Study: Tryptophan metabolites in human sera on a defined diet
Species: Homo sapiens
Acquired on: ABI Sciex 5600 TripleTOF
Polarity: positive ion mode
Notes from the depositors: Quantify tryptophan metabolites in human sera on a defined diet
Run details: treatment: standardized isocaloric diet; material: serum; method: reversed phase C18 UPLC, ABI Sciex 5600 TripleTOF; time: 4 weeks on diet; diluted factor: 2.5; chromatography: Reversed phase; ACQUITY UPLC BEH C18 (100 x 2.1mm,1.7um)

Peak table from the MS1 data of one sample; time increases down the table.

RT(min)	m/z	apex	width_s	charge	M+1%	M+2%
0.73	351.141	1.5e2	12	-	-	-
0.73	245.076	1.4e2	14	-	-	-
0.73	306.930	1.2e2	7	-	-	-
0.73	161.145	1.2e2	14	-	-	-
0.73	275.193	1.1e2	21	-	-	-
0.73	309.239	9.7e1	14	-	-	-
0.73	472.955	7.8e1	14	-	-	-
0.73	297.200	7.7e1	14	-	-	-
0.73	394.346	7.6e1	12	-	-	-
0.73	221.175	7.6e1	28	-	-	-
0.73	341.974	7.4e1	9	-	-	-
0.73	277.245	6.3e1	12	-	-	-
0.73	339.153	3.9e1	9	-	-	-
0.77	313.072	6.4e2	16	1	29	-
0.77	413.316	4.6e2	16	1	30	-
0.77	114.076	4.5e2	7	-	-	-
0.77	449.066	4.0e2	14	-	-	-
0.77	136.060	3.4e2	7	-	-	-
0.77	259.093	3.2e2	14	-	-	-
0.77	472.049	2.9e2	14	-	-	-
0.77	350.073	2.5e2	14	-	-	-
0.77	356.951	2.2e2	9	-	-	-
0.77	381.069	2.1e2	14	-	-	-
0.77	393.343	1.6e2	14	-	-	-
0.77	185.061	1.3e2	14	-	-	-
0.77	190.183	7.4e1	14	-	-	-
0.77	181.113	6.3e1	18	-	-	-
0.77	273.200	5.9e1	12	-	-	-
0.77	205.176	5.9e1	12	-	-	-
0.77	256.990	5.2e1	14	-	-	-
0.81	395.087	3.9e2	14	-	-	-
0.81	343.067	1.8e2	14	-	-	-
0.81	207.072	1.4e2	14	-	-	-
0.81	282.078	9.5e1	14	-	-	-
0.81	239.188	7.8e1	14	-	-	-
0.81	245.105	5.6e1	12	-	-	-
0.85	287.103	2.5e2	21	-	-	-
0.85	404.051	2.2e2	14	-	-	-
0.85	326.924	1.0e2	9	-	-	-
0.88	336.055	6.5e2	14	-	-	-
0.88	447.946	5.6e2	11	-	-	-
0.88	394.921	4.1e2	9	-	-	-
0.88	243.957	3.2e2	11	-	-	-
0.88	393.129	2.3e2	14	-	-	-
0.88	361.823	1.9e2	11	-	-	-
0.88	176.954	1.8e2	11	-	-	-
0.88	356.102	1.6e2	21	-	-	-
0.96	219.050	6.8e2	7	-	-	-
0.96	371.147	6.2e2	14	-	-	-
0.96	156.058	5.2e2	21	-	-	-
1.00	291.153	4.7e2	14	-	-	-
1.04	370.118	7.2e2	9	-	-	-
1.04	235.120	2.0e2	12	-	-	-
1.08	287.143	7.9e2	7	-	-	-
1.08	187.077	7.6e2	14	-	-	-
1.08	231.124	7.0e2	7	-	-	-
1.08	97.036	6.2e2	12	-	-	-
1.08	127.051	5.7e2	12	-	-	-
1.08	215.996	4.7e2	9	-	-	-
1.08	157.113	4.1e2	9	-	-	-
1.08	257.103	3.7e2	9	-	-	-
1.08	341.141	3.2e2	14	-	-	-
1.08	204.110	2.8e2	12	-	-	-
1.08	136.074	2.5e2	12	-	-	-
1.08	215.161	2.2e2	14	-	-	-
1.08	213.145	2.1e2	14	-	-	-
1.08	129.066	1.8e2	7	-	-	-
1.11	84.087	6.2e2	12	-	-	-
1.11	96.968	5.0e2	7	-	-	-
1.11	130.979	4.2e2	14	-	-	-
1.11	173.109	3.6e2	12	-	-	-
1.11	117.944	1.8e2	12	-	-	-
1.11	142.064	1.6e2	16	-	-	-
1.11	89.946	1.5e2	16	-	-	-
1.11	103.047	1.2e2	14	-	-	-
1.11	72.942	7.2e1	18	-	-	-
1.15	56.053	7.2e2	9	-	-	-
1.15	167.087	6.4e1	30	-	-	-
1.23	230.184	4.9e2	18	-	-	-
1.23	253.147	4.1e2	7	-	-	-
1.23	158.060	3.8e2	7	-	-	-
1.23	155.098	3.0e2	11	-	-	-
1.23	153.073	3.0e2	14	-	-	-
1.23	128.082	2.9e2	21	-	-	-
1.23	234.118	2.5e2	21	-	-	-
1.23	146.096	2.2e2	18	-	-	-
1.23	178.072	1.8e2	21	-	-	-
1.23	102.099	1.8e2	14	-	-	-
1.23	109.075	1.7e2	9	-	-	-
1.23	151.127	1.7e2	21	-	-	-
1.23	158.097	1.6e2	11	-	-	-
1.23	107.057	1.5e2	9	-	-	-
1.23	171.128	1.2e2	11	-	-	-
1.23	126.102	1.1e2	23	-	-	-
1.23	188.074	6.3e1	16	-	-	-
1.23	110.045	5.8e1	14	-	-	-
1.27	115.085	5.6e1	9	-	-	-
1.31	171.098	2.1e2	21	-	-	-
1.31	311.057	1.8e2	14	-	-	-
1.31	270.122	1.2e2	9	-	-	-
1.31	205.051	1.1e2	16	-	-	-
1.31	174.965	8.7e1	12	-	-	-
1.34	192.979	1.1e2	12	-	-	-
1.38	231.110	1.2e2	23	-	-	-
1.38	200.150	9.2e1	11	-	-	-
1.38	159.129	6.6e1	28	-	-	-
1.38	216.077	5.3e1	18	-	-	-
1.38	139.053	5.0e1	30	-	-	-
1.42	352.353	2.7e2	14	-	-	-
1.42	154.099	2.6e2	16	-	-	-
1.42	225.283	2.4e2	14	-	-	-
1.42	256.996	2.4e2	9	-	-	-
1.42	341.133	1.4e2	30	-	-	-
1.42	372.147	1.0e2	32	-	-	-
1.42	176.084	9.9e1	12	-	-	-
1.42	313.056	6.7e1	12	-	-	-
1.42	83.056	6.2e1	16	-	-	-
1.42	166.103	6.0e1	18	-	-	-
1.42	125.108	5.7e1	12	-	-	-
1.42	230.127	5.6e1	18	-	-	-
1.42	188.147	5.5e1	14	-	-	-
1.42	155.122	5.0e1	18	-	-	-
1.42	163.126	4.8e1	18	-	-	-
1.42	199.190	4.5e1	28	-	-	-
1.42	187.128	4.4e1	23	-	-	-
1.42	189.977	4.0e1	23	-	-	-
1.46	291.104	7.2e2	18	1	21	-
1.46	307.080	2.1e2	11	-	-	-
1.46	258.993	1.5e2	9	-	-	-
1.46	369.398	1.2e2	12	-	-	-
1.46	162.094	9.7e1	14	-	-	-
1.46	199.103	6.4e1	14	-	-	-
1.50	114.065	1.7e2	18	-	-	-
1.50	257.276	6.3e1	25	-	-	-
1.50	167.124	5.6e1	23	-	-	-
1.50	185.209	4.5e1	21	-	-	-
1.50	184.152	4.1e1	16	-	-	-
1.54	172.117	1.2e2	11	-	-	-
1.54	153.143	1.2e2	23	-	-	-
1.54	173.098	1.1e2	18	-	-	-
1.54	134.084	1.0e2	16	-	-	-
1.54	179.124	7.7e1	25	-	-	-
1.54	140.084	7.0e1	67	-	-	-
1.54	111.126	6.9e1	16	-	-	-
1.54	105.043	6.7e1	21	-	-	-
1.54	150.103	6.0e1	14	-	-	-
1.54	208.124	5.9e1	16	-	-	-
1.54	99.089	4.1e1	30	-	-	-
1.57	84.051	4.4e2	11	-	-	-
1.57	183.130	6.6e1	32	-	-	-
1.57	116.118	3.7e1	34	-	-	-
1.57	65.998	2.8e1	25	-	-	-
1.61	152.072	4.0e2	14	-	-	-
1.61	139.015	3.4e2	9	-	-	-
1.61	215.040	2.3e2	16	-	-	-
1.61	270.311	2.2e2	9	-	-	-
1.61	101.067	1.9e2	14	-	-	-
1.61	202.127	1.5e2	23	-	-	-
1.61	153.106	1.5e2	16	-	-	-
1.61	129.030	1.4e2	16	-	-	-
1.61	279.191	1.4e2	32	-	-	-
1.61	101.032	1.4e2	11	-	-	-
1.61	214.165	1.4e2	21	-	-	-
1.61	111.017	1.3e2	18	-	-	-
1.61	128.044	1.3e2	11	-	-	-
1.61	239.115	1.2e2	18	-	-	-
1.61	100.048	8.8e1	64	-	-	-
1.61	139.065	7.8e1	21	-	-	-
1.61	198.146	7.8e1	23	-	-	-
1.61	181.076	7.7e1	9	-	-	-
1.61	339.218	7.3e1	12	-	-	-
1.61	160.150	6.6e1	32	-	-	-
1.61	181.118	5.3e1	25	-	-	-
1.61	112.049	4.6e1	60	-	-	-
1.61	69.037	3.6e1	28	-	-	-
1.61	145.117	3.2e1	18	-	-	-
1.65	181.044	4.3e2	9	-	-	-
1.65	295.193	2.0e2	18	-	-	-
1.65	226.109	1.6e2	12	-	-	-
1.65	172.150	5.6e1	41	-	-	-
1.65	151.089	3.9e1	21	-	-	-
1.65	221.140	3.6e1	25	-	-	-
1.69	262.231	5.7e2	18	-	-	-
1.69	139.089	7.7e1	11	-	-	-
1.69	184.118	6.2e1	18	-	-	-
1.69	100.120	3.9e1	32	-	-	-
1.73	138.062	3.2e2	21	-	-	-
1.73	87.051	1.0e2	30	-	-	-
1.73	141.105	5.8e1	23	-	-	-
1.77	148.947	5.3e2	37	-	-	-
1.77	355.113	2.6e2	25	-	-	-
1.77	125.072	1.9e2	11	-	-	-
1.77	185.112	1.8e2	23	-	-	-
1.77	136.052	1.7e2	11	-	-	-
1.77	369.396	1.6e2	7	-	-	-
1.77	203.994	1.5e2	9	-	-	-
1.77	279.125	1.4e2	28	-	-	-
1.77	355.153	1.4e2	32	-	-	-
1.77	192.179	1.3e2	32	-	-	-
1.77	316.179	1.3e2	12	-	-	-
1.77	169.212	8.8e1	37	-	-	-
1.77	138.106	8.5e1	16	-	-	-
1.77	97.108	7.6e1	16	-	-	-
1.77	135.093	7.4e1	18	-	-	-
1.77	255.261	7.2e1	23	-	-	-
1.77	168.083	7.0e1	23	-	-	-
1.77	199.058	6.4e1	14	-	-	-
1.77	190.125	3.7e1	16	-	-	-
1.77	98.105	3.6e1	23	-	-	-
1.77	146.132	2.9e1	16	-	-	-
1.80	90.061	1.4e2	18	-	-	-
1.80	108.053	9.6e1	9	-	-	-
1.80	83.055	6.4e1	16	-	-	-
1.80	257.201	5.8e1	21	-	-	-
1.80	93.076	5.7e1	37	-	-	-
1.80	154.068	5.5e1	46	-	-	-
1.80	186.169	3.7e1	14	-	-	-
1.80	57.037	3.2e1	28	-	-	-
1.84	100.084	7.9e2	11	-	-	-
1.84	341.136	4.9e2	9	-	-	-
1.84	351.345	4.2e2	9	-	-	-
1.84	369.359	3.7e2	11	-	-	-
1.84	150.067	3.7e2	11	-	-	-
1.84	192.053	3.4e2	32	-	-	-
1.84	173.095	3.4e2	11	-	-	-
1.84	135.058	2.5e2	9	-	-	-
1.84	132.077	2.5e2	16	-	-	-
1.84	55.010	2.5e2	30	-	-	-
1.84	141.177	2.4e2	9	-	-	-
1.84	358.244	2.2e2	14	-	-	-
1.84	177.074	2.0e2	16	-	-	-
1.84	170.101	2.0e2	14	-	-	-
1.84	141.109	1.9e2	9	-	-	-
1.84	197.116	1.8e2	16	-	-	-
1.84	126.033	1.8e2	14	-	-	-
1.84	184.114	1.7e2	14	-	-	-
1.84	81.075	1.4e2	28	-	-	-
1.84	211.166	1.4e2	16	-	-	-
1.84	135.129	1.4e2	14	-	-	-
1.84	195.141	1.3e2	11	-	-	-
1.84	223.087	1.3e2	14	-	-	-
1.84	327.118	1.2e2	21	-	-	-
1.84	173.977	1.1e2	16	-	-	-
1.84	53.847	1.1e2	55	-	-	-
1.84	114.065	1.0e2	34	-	-	-
1.84	173.147	8.5e1	16	-	-	-
1.84	367.344	8.2e1	14	-	-	-
1.84	159.059	8.1e1	25	-	-	-
1.84	85.106	7.9e1	11	-	-	-
1.84	84.087	5.9e1	23	-	-	-
1.84	156.117	5.4e1	21	-	-	-
1.84	261.174	3.5e1	16	-	-	-
1.88	107.915	1.4e2	34	-	-	-
1.88	157.103	1.1e2	23	-	-	-
1.88	82.071	9.7e1	14	-	-	-
1.88	75.049	7.1e1	48	-	-	-
1.88	131.095	3.6e1	21	-	-	-
1.92	146.094	1.4e2	14	-	-	-
1.92	221.178	1.4e2	23	-	-	-
1.92	143.095	1.2e2	34	-	-	-
1.92	99.989	6.6e1	21	-	-	-
1.92	107.094	6.3e1	39	-	-	-
1.92	158.169	6.1e1	30	-	-	-
1.92	125.108	5.6e1	18	-	-	-
1.96	371.146	2.9e2	30	-	-	-
1.96	150.944	2.0e2	25	-	-	-
1.96	74.065	1.1e2	34	-	-	-
1.96	88.082	8.4e1	32	-	-	-
1.96	219.127	8.2e1	46	-	-	-
1.96	171.167	6.6e1	25	-	-	-
1.96	163.127	6.6e1	64	-	-	-
1.96	179.127	6.1e1	18	-	-	-
1.96	123.127	4.8e1	51	-	-	-
2.00	141.066	7.0e1	12	-	-	-
2.00	128.118	5.3e1	55	-	-	-
2.03	59.052	2.4e2	48	-	-	-
2.03	60.048	2.0e2	37	-	-	-
2.03	283.858	1.1e2	16	-	-	-
2.03	158.035	9.3e1	14	-	-	-
2.03	257.276	9.3e1	9	-	-	-
2.03	137.075	8.9e1	32	-	-	-
2.03	148.109	8.7e1	16	-	-	-
2.03	115.050	7.1e1	28	-	-	-
2.03	109.038	6.9e1	23	-	-	-
2.03	124.050	6.0e1	46	-	-	-
2.03	149.947	5.2e1	18	-	-	-
2.03	226.935	4.8e1	23	-	-	-
2.03	174.129	4.0e1	28	-	-	-
2.03	129.029	3.9e1	21	-	-	-
2.03	137.145	3.9e1	32	-	-	-
2.03	81.039	3.7e1	37	-	-	-
2.07	167.073	7.7e2	12	-	-	-
2.07	369.396	7.6e2	18	-	-	-
2.07	113.974	7.4e2	21	-	-	-
2.07	234.119	6.8e2	11	-	-	-
2.07	114.981	6.7e2	14	-	-	-
2.07	465.505	6.0e2	18	-	-	-
2.07	133.941	5.7e2	18	-	-	-
2.07	354.362	5.6e2	14	-	-	-
2.07	384.346	5.2e2	14	-	-	-
2.07	351.345	4.3e2	14	-	-	-
2.07	127.050	4.3e2	30	-	-	-
2.07	149.106	4.2e2	12	-	-	-
2.07	110.069	4.1e2	28	-	-	-
2.07	135.056	4.0e2	14	-	-	-
2.07	146.042	3.8e2	14	-	-	-
2.07	162.075	3.7e2	12	-	-	-
2.07	158.134	3.7e2	14	-	-	-
2.07	220.205	3.7e2	18	-	-	-
2.07	279.126	3.6e2	16	-	-	-
2.07	176.946	3.5e2	16	-	-	-
2.07	313.180	3.5e2	18	-	-	-
2.07	297.290	3.4e2	14	-	-	-
2.07	371.358	3.2e2	9	-	-	-
2.07	131.942	3.2e2	28	1	11	-
2.07	113.143	3.2e2	9	-	-	-
2.07	84.966	3.0e2	16	-	-	-
2.07	140.106	2.9e2	101	-	-	-
2.07	135.939	2.9e2	18	-	-	-
2.07	145.063	2.8e2	25	-	-	-
2.07	99.052	2.6e2	18	-	-	-
2.07	381.324	2.6e2	9	-	-	-
2.07	91.062	2.5e2	9	-	-	-
2.07	127.159	2.4e2	12	-	-	-
2.07	146.951	2.4e2	16	-	-	-
2.07	142.065	2.4e2	11	-	-	-
2.07	201.073	2.3e2	14	-	-	-
2.07	94.973	2.2e2	16	-	-	-
2.07	114.101	2.1e2	14	-	-	-
2.07	158.096	2.1e2	18	-	-	-
2.07	108.053	2.1e2	14	-	-	-
2.07	152.086	2.0e2	14	-	-	-
2.07	139.124	1.9e2	18	-	-	-
2.07	148.055	1.8e2	9	-	-	-
2.07	119.098	1.8e2	18	-	-	-
2.07	172.114	1.7e2	16	-	-	-
2.07	154.102	1.6e2	30	-	-	-
2.07	121.111	1.6e2	9	-	-	-
2.07	95.093	1.6e2	16	-	-	-
2.07	147.127	1.6e2	18	-	-	-
2.07	140.001	1.6e2	9	-	-	-
2.07	129.066	1.5e2	34	-	-	-
2.07	113.044	1.4e2	39	-	-	-
2.07	108.091	1.4e2	16	-	-	-
2.07	137.936	1.2e2	23	-	-	-
2.07	199.129	9.3e1	21	-	-	-
2.07	176.109	8.7e1	25	-	-	-
2.07	103.048	6.7e1	28	-	-	-
2.11	136.087	4.2e2	7	-	-	-
2.11	146.073	2.2e2	12	-	-	-
2.11	55.012	2.0e2	21	-	-	-
2.11	170.133	5.4e1	25	-	-	-
2.11	130.133	3.2e1	18	-	-	-
2.15	143.973	6.7e2	11	-	-	-
2.15	372.145	6.0e2	16	-	-	-
2.15	241.279	5.2e2	16	-	-	-
2.15	94.072	4.2e2	11	-	-	-
2.15	99.977	4.2e2	16	-	-	-
2.15	145.967	4.0e2	14	-	-	-
2.15	101.973	3.8e2	9	-	-	-
2.15	226.289	3.8e2	14	-	-	-
2.15	61.044	3.6e2	23	-	-	-
2.15	105.078	3.4e2	28	-	-	-
2.15	239.265	3.2e2	14	-	-	-
2.15	127.063	2.8e2	18	-	-	-
2.15	203.073	2.7e2	78	-	-	-
2.15	143.046	2.5e2	25	-	-	-
2.15	205.108	2.4e2	32	-	-	-
2.15	200.097	2.4e2	21	-	-	-
2.15	111.127	2.2e2	14	-	-	-
2.15	271.293	2.1e2	41	-	-	-
2.15	113.069	1.8e2	16	-	-	-
2.15	155.194	1.6e2	57	-	-	-
2.15	123.092	1.4e2	14	-	-	-
2.15	235.196	1.3e2	87	-	-	-
2.15	102.099	1.3e2	25	-	-	-
2.15	90.911	1.2e2	16	-	-	-
2.15	180.120	1.1e2	14	-	-	-
2.19	104.079	5.0e1	57	-	-	-
2.23	187.078	1.4e2	32	-	-	-
2.23	153.068	8.6e1	14	-	-	-
2.23	139.977	5.7e1	16	-	-	-
2.26	155.018	3.0e2	14	-	-	-
2.26	203.994	2.7e2	11	-	-	-
2.30	258.148	8.0e2	9	-	-	-
2.30	93.076	4.3e2	9	-	-	-
2.30	91.061	4.1e2	9	-	-	-
2.30	77.044	3.5e2	7	-	-	-
2.30	148.090	3.1e2	9	-	-	-
2.30	182.100	2.5e2	9	-	-	-
2.30	229.172	2.3e2	18	-	-	-
2.30	79.060	2.2e2	12	-	-	-
2.30	171.095	2.1e2	14	-	-	-
2.30	141.082	2.1e2	16	-	-	-
2.30	180.084	1.8e2	11	-	-	-
2.30	118.076	1.7e2	18	-	-	-
2.30	115.951	1.7e2	11	-	-	-
2.30	95.058	1.5e2	16	-	-	-
2.30	115.098	1.5e2	14	-	-	-
2.30	185.004	1.2e2	18	-	-	-
